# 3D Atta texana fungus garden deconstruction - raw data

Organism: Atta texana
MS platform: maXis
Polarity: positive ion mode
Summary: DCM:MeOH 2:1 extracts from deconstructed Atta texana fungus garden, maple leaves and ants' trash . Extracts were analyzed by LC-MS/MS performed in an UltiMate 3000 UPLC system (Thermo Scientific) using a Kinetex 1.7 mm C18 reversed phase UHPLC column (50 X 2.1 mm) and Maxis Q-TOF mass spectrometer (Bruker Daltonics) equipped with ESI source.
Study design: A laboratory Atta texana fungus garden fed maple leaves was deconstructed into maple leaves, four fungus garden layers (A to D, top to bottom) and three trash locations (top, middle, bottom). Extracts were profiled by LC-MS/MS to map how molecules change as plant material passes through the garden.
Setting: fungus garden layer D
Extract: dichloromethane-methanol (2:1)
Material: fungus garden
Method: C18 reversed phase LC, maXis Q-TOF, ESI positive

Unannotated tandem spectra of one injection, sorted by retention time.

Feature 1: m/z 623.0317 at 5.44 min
240.174 <95>, 289.942 <82>,
329.960 <59>, 331.954 <157>,
351.961 <98>, 393.971 <286>,
395.967 <63>, 413.977 <135>,
415.974 <147>, 455.987 <231>,
457.984 <74>, 475.994 <252>,
477.991 <436>, 540.006 <1000>,
541.009 <126>, 558.017 <340>,
562.264 <97>, 623.033 <862>

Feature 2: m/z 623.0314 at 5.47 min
289.943 <72>, 331.953 <127>,
351.959 <88>, 353.956 <46>,
393.970 <258>, 395.967 <56>,
413.977 <108>, 415.973 <151>,
455.988 <203>, 457.981 <64>,
475.991 <233>, 477.989 <468>,
478.989 <68>, 540.005 <1000>,
541.010 <149>, 558.017 <348>,
559.018 <44>, 623.031 <902>

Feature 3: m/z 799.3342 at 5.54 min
131.080 <106>, 195.110 <109>,
196.121 <106>, 237.164 <129>,
238.168 <122>, 297.185 <417>,
298.176 <145>, 357.204 <245>,
358.210 <189>, 379.194 <105>,
559.270 <119>, 619.258 <158>,
620.271 <104>, 679.282 <262>,
680.280 <166>, 739.312 <427>,
740.319 <266>, 799.326 <1000>

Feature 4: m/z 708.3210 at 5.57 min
266.191 <416>, 267.191 <125>,
337.105 <1000>, 338.110 <238>,
348.186 <70>, 391.051 <66>,
395.106 <83>, 408.053 <61>,
409.057 <167>, 410.055 <88>,
528.270 <106>, 588.278 <141>,
589.275 <82>, 648.294 <611>,
649.291 <174>, 649.326 <102>,
650.299 <71>, 708.319 <715>

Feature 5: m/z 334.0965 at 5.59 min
105.034 <105>, 149.060 <1000>,
150.063 <93>, 215.022 <45>

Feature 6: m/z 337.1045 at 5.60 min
135.054 <69>, 141.047 <51>,
148.074 <53>, 160.997 <77>,
164.105 <71>, 173.052 <75>,
194.088 <68>, 195.087 <55>,
195.135 <58>, 196.159 <57>,
201.126 <54>, 204.102 <94>,
205.155 <61>, 215.020 <49>,
224.127 <173>, 291.099 <48>,
335.145 <63>, 337.109 <1000>

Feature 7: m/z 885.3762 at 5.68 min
121.034 <70>, 132.086 <68>,
226.947 <66>, 236.174 <69>,
263.179 <113>, 299.055 <76>,
317.171 <68>, 323.212 <135>,
324.205 <74>, 351.204 <74>,
405.251 <63>, 585.279 <91>,
645.295 <66>, 765.327 <87>,
766.351 <128>, 825.364 <292>,
826.357 <334>, 885.378 <1000>

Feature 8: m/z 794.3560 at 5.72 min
105.074 <35>, 292.207 <274>,
293.206 <75>, 310.216 <39>,
337.106 <35>, 352.228 <156>,
353.227 <48>, 434.233 <40>,
494.248 <43>, 554.268 <87>,
614.289 <137>, 674.316 <174>,
675.315 <52>, 676.316 <34>,
734.339 <476>, 735.342 <169>,
736.342 <35>, 794.360 <1000>

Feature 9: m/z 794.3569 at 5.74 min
107.085 <51>, 162.129 <80>,
207.119 <50>, 210.138 <73>,
292.206 <293>, 293.210 <48>,
294.227 <49>, 352.227 <162>,
434.225 <148>, 494.249 <77>,
554.267 <66>, 614.281 <94>,
674.311 <174>, 675.316 <101>,
734.336 <603>, 735.342 <170>,
736.344 <73>, 794.357 <1000>

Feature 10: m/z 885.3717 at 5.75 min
173.131 <80>, 179.113 <65>,
223.094 <102>, 235.093 <75>,
235.167 <74>, 253.158 <77>,
323.195 <85>, 383.220 <151>,
429.083 <66>, 459.264 <66>,
645.281 <77>, 705.294 <88>,
706.313 <102>, 765.359 <70>,
825.360 <375>, 826.358 <107>,
827.370 <127>, 885.377 <1000>

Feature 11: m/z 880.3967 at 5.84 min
121.102 <75>, 151.107 <69>,
181.101 <47>, 318.220 <97>,
320.222 <47>, 378.244 <125>,
379.253 <98>, 439.268 <49>,
493.240 <49>, 521.255 <43>,
640.308 <104>, 641.302 <56>,
700.312 <58>, 700.362 <48>,
760.341 <126>, 820.382 <377>,
821.390 <155>, 880.396 <1000>

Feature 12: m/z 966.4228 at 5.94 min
135.081 <51>, 139.069 <50>,
143.111 <64>, 185.128 <52>,
226.166 <54>, 273.150 <49>,
344.232 <71>, 355.076 <67>,
404.261 <86>, 405.248 <75>,
464.270 <79>, 787.367 <112>,
846.365 <123>, 846.446 <51>,
906.393 <231>, 906.433 <281>,
907.404 <108>, 966.423 <1000>

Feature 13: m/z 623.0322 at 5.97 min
289.945 <105>, 309.955 <56>,
329.958 <58>, 331.958 <144>,
351.960 <81>, 353.956 <56>,
393.973 <232>, 395.966 <69>,
413.973 <159>, 415.974 <149>,
455.988 <210>, 457.979 <90>,
476.002 <203>, 477.989 <447>,
540.007 <936>, 541.006 <134>,
558.018 <327>, 623.032 <1000>

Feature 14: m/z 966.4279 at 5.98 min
145.100 <112>, 147.119 <88>,
211.142 <67>, 220.100 <83>,
239.097 <105>, 241.103 <64>,
299.068 <63>, 337.110 <62>,
344.237 <67>, 345.239 <81>,
405.261 <74>, 493.216 <69>,
619.354 <79>, 846.397 <79>,
848.438 <73>, 906.432 <212>,
907.407 <181>, 966.433 <1000>

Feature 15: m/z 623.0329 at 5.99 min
289.946 <88>, 290.925 <62>,
329.953 <52>, 331.951 <124>,
333.940 <62>, 351.960 <86>,
393.969 <256>, 413.974 <155>,
415.972 <162>, 455.986 <195>,
457.980 <84>, 475.990 <229>,
477.989 <366>, 478.979 <64>,
540.006 <1000>, 541.010 <115>,
558.017 <350>, 623.031 <897>

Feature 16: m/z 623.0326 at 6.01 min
269.937 <57>, 289.945 <122>,
290.928 <66>, 291.941 <85>,
331.957 <187>, 351.963 <95>,
393.970 <302>, 411.982 <59>,
413.981 <186>, 415.972 <158>,
455.989 <204>, 475.995 <220>,
477.991 <420>, 478.989 <62>,
540.007 <1000>, 541.012 <133>,
558.020 <322>, 623.033 <829>

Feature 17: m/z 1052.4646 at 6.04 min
100.084 <40>, 139.072 <34>,
162.140 <36>, 167.116 <42>,
262.131 <34>, 345.195 <34>,
430.277 <57>, 431.275 <45>,
490.300 <37>, 579.321 <37>,
813.387 <41>, 853.040 <37>,
872.403 <46>, 932.439 <55>,
992.456 <141>, 993.453 <101>,
1049.503 <47>, 1052.463 <1000>

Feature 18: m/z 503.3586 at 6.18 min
110.104 <25>, 110.975 <37>,
119.091 <25>, 137.132 <33>,
139.097 <30>, 139.115 <36>,
145.101 <33>, 159.127 <30>,
187.076 <25>, 203.188 <27>,
255.094 <29>, 270.086 <28>,
285.218 <28>, 321.257 <24>,
351.177 <25>, 459.351 <30>,
465.299 <25>, 503.356 <1000>

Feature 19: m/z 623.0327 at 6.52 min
287.949 <64>, 289.944 <95>,
290.927 <76>, 291.944 <53>,
331.956 <112>, 351.959 <90>,
391.976 <58>, 393.970 <267>,
413.980 <235>, 415.972 <134>,
455.994 <201>, 457.987 <73>,
475.996 <212>, 477.991 <395>,
540.007 <1000>, 541.012 <156>,
558.019 <317>, 623.036 <907>

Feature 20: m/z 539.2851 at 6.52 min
119.081 <44>, 121.097 <49>,
137.097 <35>, 153.091 <57>,
165.091 <654>, 166.091 <162>,
183.100 <452>, 184.104 <51>,
201.110 <89>, 225.112 <1000>,
226.111 <178>, 243.118 <169>,
244.126 <53>, 262.126 <35>,
285.125 <163>, 303.139 <38>,
367.135 <57>, 479.273 <64>

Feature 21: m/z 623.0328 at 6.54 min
269.939 <51>, 289.943 <80>,
331.954 <144>, 351.960 <121>,
354.942 <57>, 393.971 <212>,
413.979 <144>, 415.973 <124>,
455.989 <201>, 457.987 <87>,
475.997 <227>, 477.004 <53>,
477.991 <433>, 478.975 <50>,
540.006 <1000>, 541.012 <152>,
558.018 <367>, 623.035 <790>

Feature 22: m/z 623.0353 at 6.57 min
287.943 <63>, 289.944 <66>,
329.955 <44>, 331.952 <125>,
351.957 <90>, 352.943 <45>,
353.954 <71>, 393.967 <175>,
413.977 <140>, 415.972 <139>,
455.989 <192>, 457.987 <77>,
475.994 <205>, 477.990 <410>,
540.005 <1000>, 541.014 <114>,
558.016 <343>, 623.033 <988>

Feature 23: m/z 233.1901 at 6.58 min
105.074 <29>, 133.099 <48>,
147.119 <45>, 159.118 <37>,
161.096 <137>, 187.114 <43>,
201.132 <90>, 202.134 <78>,
203.143 <38>, 217.160 <939>,
218.163 <209>, 233.193 <1000>

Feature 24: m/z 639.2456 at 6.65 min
447.187 <87>, 462.208 <86>,
517.269 <79>, 522.240 <76>,
534.201 <91>, 535.219 <75>,
561.236 <86>, 562.208 <91>,
562.241 <97>, 571.195 <78>,
579.236 <154>, 580.227 <85>,
589.202 <131>, 590.203 <77>,
621.235 <354>, 622.238 <169>,
637.329 <87>, 639.238 <1000>

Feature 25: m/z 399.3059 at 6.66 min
127.075 <1000>, 159.118 <528>,
164.075 <538>, 171.145 <830>,
183.123 <566>, 195.095 <792>,
197.026 <556>, 209.146 <613>,
213.083 <500>, 231.949 <575>,
253.148 <509>, 253.189 <500>,
256.268 <500>, 310.317 <585>,
335.336 <509>, 397.299 <877>

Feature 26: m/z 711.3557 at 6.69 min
145.102 <171>, 155.068 <120>,
169.088 <99>, 172.119 <110>,
179.100 <104>, 189.089 <116>,
189.126 <141>, 199.109 <210>,
217.121 <1000>, 218.123 <215>,
235.135 <288>, 277.141 <245>,
295.153 <208>, 416.201 <110>,
539.209 <156>, 651.341 <140>,
653.347 <128>, 711.359 <473>

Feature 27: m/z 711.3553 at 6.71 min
143.089 <62>, 145.102 <59>,
171.115 <111>, 173.135 <58>,
179.105 <63>, 189.122 <60>,
199.112 <118>, 211.064 <58>,
217.123 <1000>, 218.129 <80>,
277.145 <71>, 295.155 <102>,
332.185 <58>, 355.178 <83>,
457.200 <92>, 539.207 <81>,
651.332 <110>, 711.359 <299>

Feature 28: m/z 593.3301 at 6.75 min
105.071 <35>, 118.086 <36>,
139.075 <31>, 149.098 <31>,
200.030 <29>, 208.102 <27>,
289.252 <40>, 301.251 <33>,
304.169 <33>, 341.194 <31>,
413.294 <40>, 423.280 <28>,
479.250 <40>, 521.247 <37>,
533.280 <37>, 550.180 <33>,
591.425 <48>, 593.326 <1000>

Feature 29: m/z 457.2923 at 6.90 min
111.120 <39>, 113.061 <46>,
120.086 <36>, 135.111 <47>,
175.149 <67>, 177.159 <48>,
193.118 <36>, 197.133 <44>,
201.163 <63>, 202.162 <47>,
206.118 <39>, 215.062 <39>,
219.174 <111>, 233.189 <39>,
235.163 <80>, 285.221 <37>,
454.416 <37>, 457.294 <1000>

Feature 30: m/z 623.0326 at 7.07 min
269.937 <54>, 289.944 <64>,
290.930 <58>, 291.939 <50>,
331.958 <87>, 351.962 <87>,
393.971 <231>, 413.980 <150>,
415.969 <118>, 455.987 <202>,
457.986 <54>, 475.992 <204>,
477.991 <474>, 478.988 <59>,
540.007 <930>, 541.015 <130>,
558.017 <362>, 623.035 <1000>

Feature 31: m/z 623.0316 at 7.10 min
125.993 <70>, 287.946 <50>,
289.940 <98>, 329.963 <50>,
331.956 <106>, 351.962 <67>,
393.970 <259>, 413.977 <109>,
415.972 <132>, 455.989 <195>,
457.988 <87>, 475.994 <264>,
477.990 <397>, 478.993 <58>,
540.007 <972>, 541.008 <79>,
558.018 <301>, 623.032 <1000>

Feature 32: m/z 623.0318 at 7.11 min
289.944 <108>, 329.956 <63>,
331.954 <132>, 351.962 <120>,
373.963 <53>, 393.970 <225>,
411.985 <53>, 413.977 <202>,
415.973 <158>, 455.989 <233>,
475.994 <238>, 477.990 <402>,
478.990 <60>, 540.006 <1000>,
541.007 <120>, 558.018 <280>,
559.019 <60>, 623.034 <863>

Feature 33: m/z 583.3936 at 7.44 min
117.087 <141>, 157.127 <99>,
175.133 <77>, 181.094 <71>,
199.108 <83>, 219.113 <75>,
233.190 <86>, 278.143 <113>,
313.203 <241>, 331.211 <170>,
332.226 <84>, 371.240 <91>,
389.253 <247>, 391.261 <72>,
447.303 <318>, 448.309 <81>,
505.344 <223>, 583.394 <1000>

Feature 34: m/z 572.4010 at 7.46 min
115.077 <258>, 117.092 <328>,
154.087 <149>, 175.131 <431>,
255.153 <203>, 266.144 <230>,
313.197 <250>, 331.207 <247>,
371.236 <148>, 389.250 <468>,
390.256 <144>, 429.283 <170>,
447.293 <1000>, 448.300 <156>,
503.325 <172>, 505.336 <495>,
506.344 <134>, 563.388 <203>

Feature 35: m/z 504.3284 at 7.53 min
163.110 <111>, 181.120 <259>,
190.122 <173>, 197.081 <235>,
208.134 <167>, 234.112 <92>,
237.124 <98>, 254.142 <221>,
332.188 <196>, 388.239 <135>,
390.179 <82>, 392.194 <279>,
444.304 <133>, 445.311 <71>,
464.331 <82>, 501.314 <99>,
502.303 <87>, 504.325 <1000>

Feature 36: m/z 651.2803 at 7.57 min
163.148 <11>, 260.161 <15>,
269.225 <12>, 324.185 <11>,
460.226 <28>, 461.231 <28>,
492.215 <11>, 521.251 <12>,
533.251 <47>, 534.256 <27>,
565.283 <11>, 591.259 <117>,
592.257 <32>, 593.271 <318>,
594.285 <64>, 595.272 <26>,
635.276 <11>, 651.281 <1000>

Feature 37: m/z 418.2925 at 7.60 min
97.063 <43>, 107.087 <32>,
109.097 <24>, 146.056 <21>,
148.113 <25>, 149.132 <22>,
199.154 <25>, 207.030 <24>,
217.194 <31>, 264.197 <22>,
265.102 <21>, 281.172 <33>,
306.164 <200>, 307.174 <29>,
329.240 <33>, 400.418 <25>,
416.260 <25>, 418.289 <1000>

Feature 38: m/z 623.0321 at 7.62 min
269.942 <53>, 289.945 <74>,
291.940 <50>, 331.954 <85>,
351.957 <92>, 391.976 <49>,
393.971 <224>, 413.973 <167>,
415.971 <161>, 455.987 <219>,
457.984 <63>, 475.994 <208>,
477.989 <406>, 540.005 <951>,
541.006 <124>, 558.018 <291>,
559.021 <56>, 623.032 <1000>

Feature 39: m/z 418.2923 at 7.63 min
111.047 <60>, 123.118 <73>,
127.094 <64>, 147.120 <90>,
149.020 <61>, 151.074 <113>,
169.063 <69>, 173.135 <67>,
179.079 <70>, 181.050 <61>,
185.125 <67>, 186.068 <67>,
206.109 <92>, 206.130 <64>,
304.161 <102>, 306.165 <266>,
416.268 <148>, 418.289 <1000>

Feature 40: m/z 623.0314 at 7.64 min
125.991 <57>, 269.936 <61>,
289.945 <72>, 331.954 <135>,
351.958 <94>, 353.954 <67>,
393.970 <251>, 413.976 <173>,
415.971 <159>, 455.987 <239>,
457.983 <73>, 475.994 <227>,
477.988 <414>, 540.005 <1000>,
541.008 <119>, 558.018 <344>,
621.270 <64>, 623.032 <905>

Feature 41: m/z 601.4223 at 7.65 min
117.089 <276>, 157.103 <198>,
157.122 <169>, 175.133 <792>,
233.175 <400>, 313.198 <323>,
331.209 <283>, 371.239 <227>,
389.252 <1000>, 390.247 <159>,
447.291 <786>, 448.297 <203>,
503.314 <204>, 505.335 <459>,
506.339 <155>, 543.373 <206>,
544.371 <189>, 563.371 <363>

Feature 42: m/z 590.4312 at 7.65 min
115.075 <531>, 117.090 <1000>,
157.120 <760>, 159.134 <359>,
175.133 <748>, 233.170 <481>,
251.187 <299>, 262.135 <402>,
280.148 <306>, 281.140 <509>,
411.361 <918>, 426.308 <294>,
528.330 <476>, 530.345 <679>,
531.358 <318>, 533.273 <478>,
533.316 <306>, 588.346 <430>

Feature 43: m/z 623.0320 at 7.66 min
125.991 <60>, 289.949 <55>,
329.958 <59>, 331.953 <160>,
351.960 <85>, 353.953 <56>,
393.969 <234>, 413.977 <129>,
415.972 <143>, 455.989 <195>,
457.985 <66>, 475.993 <224>,
477.990 <356>, 478.991 <71>,
540.006 <1000>, 541.007 <123>,
558.016 <302>, 623.031 <813>

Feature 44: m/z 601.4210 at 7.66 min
117.092 <821>, 175.132 <666>,
197.111 <255>, 233.175 <309>,
239.094 <354>, 255.157 <360>,
291.218 <211>, 313.193 <197>,
331.208 <426>, 371.239 <297>,
389.252 <1000>, 409.263 <196>,
447.293 <985>, 448.288 <371>,
505.334 <703>, 521.399 <472>,
543.375 <518>, 563.378 <370>

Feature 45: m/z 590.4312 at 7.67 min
115.080 <418>, 117.092 <301>,
157.121 <418>, 175.133 <569>,
227.108 <286>, 234.146 <327>,
242.109 <347>, 278.138 <405>,
281.136 <967>, 282.143 <463>,
411.362 <752>, 412.359 <468>,
418.219 <403>, 480.220 <281>,
531.337 <428>, 533.255 <711>,
587.423 <311>, 588.346 <1000>

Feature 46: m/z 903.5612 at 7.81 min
184.076 <69>, 299.064 <78>,
503.248 <163>, 537.252 <367>,
538.262 <259>, 539.266 <122>,
565.243 <328>, 566.246 <185>,
567.252 <64>, 581.271 <104>,
582.275 <103>, 607.259 <211>,
625.264 <1000>, 626.270 <310>,
627.265 <62>, 885.558 <117>,
886.556 <102>, 903.555 <561>

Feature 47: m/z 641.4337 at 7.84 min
117.089 <218>, 175.132 <261>,
313.195 <125>, 331.213 <374>,
371.247 <197>, 389.249 <468>,
423.291 <251>, 447.292 <458>,
448.296 <204>, 505.336 <307>,
561.368 <127>, 563.359 <165>,
564.374 <125>, 621.421 <274>,
639.279 <173>, 639.430 <120>,
639.470 <152>, 641.433 <1000>

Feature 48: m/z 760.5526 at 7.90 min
126.088 <56>, 138.089 <181>,
166.094 <54>, 173.137 <42>,
184.074 <1000>, 185.075 <66>,
255.215 <45>, 257.227 <147>,
262.246 <60>, 272.257 <168>,
273.224 <93>, 274.253 <121>,
275.238 <75>, 278.249 <45>,
290.249 <143>, 291.248 <50>,
292.262 <49>, 308.260 <101>

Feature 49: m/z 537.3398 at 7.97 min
149.063 <226>, 167.072 <89>,
191.107 <110>, 195.066 <325>,
196.067 <109>, 213.074 <853>,
214.080 <121>, 223.136 <124>,
254.133 <101>, 282.281 <180>,
293.181 <134>, 366.264 <99>,
423.195 <149>, 477.311 <385>,
478.317 <168>, 495.346 <108>,
535.330 <429>, 537.338 <1000>

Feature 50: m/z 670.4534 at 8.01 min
117.092 <156>, 157.122 <240>,
175.139 <231>, 233.176 <241>,
389.250 <404>, 414.252 <158>,
437.344 <280>, 447.295 <402>,
452.299 <203>, 505.328 <297>,
563.374 <349>, 568.419 <422>,
573.487 <409>, 574.497 <220>,
621.421 <132>, 622.029 <261>,
623.029 <284>, 670.453 <1000>

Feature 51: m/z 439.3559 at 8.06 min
95.086 <606>, 107.084 <543>,
119.085 <642>, 121.100 <775>,
133.107 <646>, 135.078 <740>,
147.118 <642>, 149.132 <953>,
161.132 <874>, 165.091 <461>,
177.167 <842>, 185.134 <630>,
189.159 <701>, 191.178 <1000>,
203.185 <547>, 217.199 <634>,
328.190 <536>, 437.346 <838>

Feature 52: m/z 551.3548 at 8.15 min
163.076 <117>, 165.090 <127>,
183.066 <287>, 185.081 <163>,
193.047 <114>, 201.074 <121>,
205.046 <113>, 227.091 <134>,
294.132 <92>, 377.194 <171>,
379.204 <91>, 437.209 <124>,
439.229 <233>, 447.380 <131>,
491.323 <144>, 495.289 <114>,
549.335 <410>, 551.350 <1000>

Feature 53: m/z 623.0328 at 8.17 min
287.951 <54>, 289.942 <67>,
331.952 <136>, 351.960 <98>,
353.954 <45>, 373.966 <73>,
393.970 <199>, 413.973 <139>,
415.971 <150>, 455.988 <170>,
457.982 <66>, 475.992 <217>,
477.988 <452>, 540.005 <979>,
541.008 <109>, 558.016 <356>,
559.020 <52>, 623.033 <1000>

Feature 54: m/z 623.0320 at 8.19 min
269.938 <65>, 287.944 <47>,
290.929 <60>, 329.956 <52>,
331.953 <109>, 351.958 <87>,
393.968 <234>, 413.976 <165>,
415.972 <161>, 455.988 <202>,
457.984 <68>, 475.993 <255>,
477.989 <364>, 478.994 <58>,
540.006 <864>, 541.011 <122>,
558.019 <350>, 623.031 <1000>

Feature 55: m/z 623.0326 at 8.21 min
269.936 <65>, 287.946 <82>,
289.943 <83>, 331.956 <142>,
351.959 <100>, 353.957 <83>,
373.965 <58>, 393.971 <217>,
413.975 <190>, 415.972 <147>,
455.989 <250>, 457.982 <77>,
475.995 <255>, 477.991 <460>,
540.005 <1000>, 541.005 <147>,
558.015 <343>, 623.032 <915>

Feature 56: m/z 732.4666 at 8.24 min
184.074 <178>, 217.160 <70>,
233.153 <73>, 249.108 <97>,
260.165 <289>, 261.167 <90>,
288.162 <110>, 306.172 <591>,
307.173 <179>, 324.180 <172>,
384.209 <70>, 560.320 <184>,
612.416 <112>, 613.430 <98>,
672.432 <148>, 673.447 <153>,
730.493 <97>, 732.467 <1000>

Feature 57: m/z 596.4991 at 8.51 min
151.119 <130>, 179.119 <386>,
197.125 <136>, 225.124 <1000>,
243.135 <543>, 292.230 <119>,
309.253 <188>, 337.254 <690>,
338.252 <305>, 355.259 <825>,
356.262 <187>, 393.300 <138>,
439.320 <435>, 440.317 <234>,
467.391 <560>, 468.393 <204>,
551.448 <679>, 552.434 <231>

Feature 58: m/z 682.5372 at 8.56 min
223.143 <682>, 251.138 <366>,
269.149 <698>, 309.086 <188>,
311.162 <234>, 335.194 <317>,
353.207 <567>, 363.261 <468>,
364.264 <178>, 381.273 <840>,
423.284 <804>, 441.297 <288>,
465.331 <700>, 553.415 <258>,
577.454 <1000>, 578.463 <359>,
637.481 <533>, 638.486 <217>

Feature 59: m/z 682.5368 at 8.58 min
223.142 <669>, 251.139 <355>,
269.150 <851>, 311.160 <313>,
353.207 <631>, 363.266 <345>,
381.275 <992>, 423.285 <1000>,
424.289 <258>, 441.300 <249>,
465.332 <630>, 466.336 <244>,
525.357 <285>, 553.417 <255>,
577.459 <906>, 578.459 <322>,
637.476 <564>, 679.441 <254>

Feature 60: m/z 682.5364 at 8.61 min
193.087 <169>, 221.079 <119>,
223.144 <1000>, 224.146 <134>,
239.093 <339>, 251.145 <108>,
257.104 <132>, 269.150 <625>,
307.200 <140>, 335.194 <301>,
353.209 <748>, 381.281 <259>,
465.331 <724>, 466.336 <275>,
577.457 <993>, 578.464 <357>,
679.446 <306>, 680.442 <287>

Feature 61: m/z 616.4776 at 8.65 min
139.076 <84>, 153.090 <69>,
163.077 <69>, 181.048 <87>,
185.081 <128>, 193.047 <150>,
209.084 <73>, 211.059 <61>,
213.076 <1000>, 214.075 <110>,
229.075 <145>, 235.063 <93>,
253.072 <162>, 263.134 <80>,
269.136 <124>, 281.140 <68>,
285.134 <90>, 616.486 <79>

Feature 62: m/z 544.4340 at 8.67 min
144.065 <96>, 163.139 <73>,
177.167 <88>, 183.118 <71>,
189.168 <90>, 205.189 <145>,
215.143 <89>, 227.177 <114>,
229.159 <87>, 231.207 <74>,
235.168 <100>, 275.078 <102>,
276.141 <85>, 311.275 <72>,
497.361 <70>, 524.379 <73>,
542.450 <74>, 544.431 <1000>

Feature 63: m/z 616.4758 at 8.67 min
118.087 <67>, 167.068 <138>,
175.154 <74>, 177.089 <96>,
179.070 <56>, 185.080 <116>,
193.051 <216>, 195.065 <129>,
211.059 <79>, 213.077 <1000>,
214.080 <241>, 229.075 <83>,
269.138 <119>, 270.142 <56>,
285.137 <64>, 287.148 <115>,
399.278 <54>, 412.368 <63>

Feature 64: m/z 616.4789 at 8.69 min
149.060 <64>, 167.071 <136>,
177.088 <1000>, 178.092 <83>,
193.046 <180>, 193.118 <147>,
195.065 <151>, 211.062 <260>,
213.075 <961>, 214.079 <209>,
265.174 <133>, 281.174 <76>,
287.151 <74>, 309.199 <154>,
337.237 <113>, 345.219 <69>,
411.356 <95>, 616.482 <95>

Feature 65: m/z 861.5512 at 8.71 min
149.060 <72>, 163.112 <86>,
219.174 <66>, 267.123 <58>,
415.174 <1000>, 416.177 <244>,
471.236 <790>, 472.239 <230>,
527.299 <734>, 528.302 <244>,
563.224 <199>, 564.226 <65>,
581.236 <120>, 583.362 <57>,
619.289 <128>, 675.350 <121>,
676.355 <55>, 731.410 <95>

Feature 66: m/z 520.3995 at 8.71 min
149.097 <101>, 163.111 <34>,
181.121 <36>, 190.123 <95>,
191.106 <218>, 208.132 <38>,
209.117 <54>, 232.133 <114>,
250.144 <1000>, 251.147 <104>,
278.140 <149>, 279.141 <34>,
296.149 <174>, 408.275 <87>,
520.400 <223>

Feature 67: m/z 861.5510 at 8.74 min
149.061 <84>, 163.110 <142>,
219.174 <74>, 267.121 <56>,
415.174 <1000>, 416.179 <257>,
471.236 <769>, 472.238 <236>,
527.299 <743>, 528.302 <229>,
563.228 <161>, 581.234 <105>,
583.359 <55>, 619.290 <120>,
675.350 <119>, 731.417 <69>,
732.416 <60>, 861.550 <59>

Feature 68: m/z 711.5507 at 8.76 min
210.078 <54>, 216.137 <75>,
234.150 <135>, 244.133 <104>,
251.093 <156>, 262.144 <154>,
280.153 <102>, 288.126 <92>,
290.143 <176>, 306.137 <125>,
308.150 <1000>, 309.154 <212>,
326.162 <104>, 362.204 <58>,
364.213 <142>, 382.224 <136>,
610.472 <105>, 711.546 <92>

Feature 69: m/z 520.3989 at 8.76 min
149.099 <188>, 163.114 <45>,
181.120 <64>, 190.126 <91>,
191.105 <288>, 203.110 <47>,
207.179 <39>, 208.133 <53>,
209.117 <77>, 232.135 <147>,
250.146 <1000>, 251.149 <173>,
260.131 <53>, 278.139 <100>,
296.146 <180>, 297.152 <52>,
408.277 <152>, 520.398 <131>

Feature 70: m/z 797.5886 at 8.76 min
184.072 <121>, 270.150 <120>,
288.157 <327>, 306.172 <226>,
308.146 <158>, 316.147 <133>,
332.148 <174>, 334.164 <1000>,
335.165 <168>, 352.175 <365>,
353.171 <133>, 389.216 <95>,
390.232 <102>, 394.183 <150>,
408.239 <172>, 519.340 <143>,
633.443 <104>, 797.593 <162>

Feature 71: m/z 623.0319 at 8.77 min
289.941 <89>, 329.959 <53>,
331.955 <116>, 351.962 <97>,
353.955 <58>, 373.962 <56>,
393.971 <195>, 413.977 <169>,
415.973 <130>, 455.989 <122>,
457.986 <68>, 475.994 <218>,
477.990 <299>, 540.007 <1000>,
541.010 <104>, 558.016 <248>,
559.019 <48>, 623.032 <813>

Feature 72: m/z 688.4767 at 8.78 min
216.099 <34>, 216.138 <35>,
244.132 <48>, 251.091 <104>,
262.143 <33>, 280.159 <39>,
290.137 <26>, 308.149 <194>,
309.151 <36>, 404.202 <27>,
516.331 <109>, 517.335 <27>,
576.352 <89>, 626.444 <31>,
628.458 <221>, 629.456 <52>,
686.462 <135>, 688.480 <1000>

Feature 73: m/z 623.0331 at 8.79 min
125.992 <52>, 264.122 <103>,
269.935 <46>, 289.946 <86>,
331.953 <109>, 351.959 <86>,
353.955 <46>, 393.971 <215>,
413.977 <158>, 415.974 <107>,
455.988 <183>, 457.984 <74>,
475.996 <157>, 477.990 <335>,
540.008 <1000>, 541.007 <80>,
558.017 <326>, 623.032 <849>

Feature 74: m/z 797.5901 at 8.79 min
270.151 <162>, 288.159 <189>,
308.151 <323>, 316.158 <288>,
334.164 <1000>, 335.167 <349>,
350.160 <226>, 352.175 <790>,
362.160 <324>, 380.172 <252>,
389.203 <219>, 412.229 <152>,
463.279 <325>, 533.253 <352>,
592.264 <241>, 593.277 <590>,
795.553 <172>, 797.591 <235>
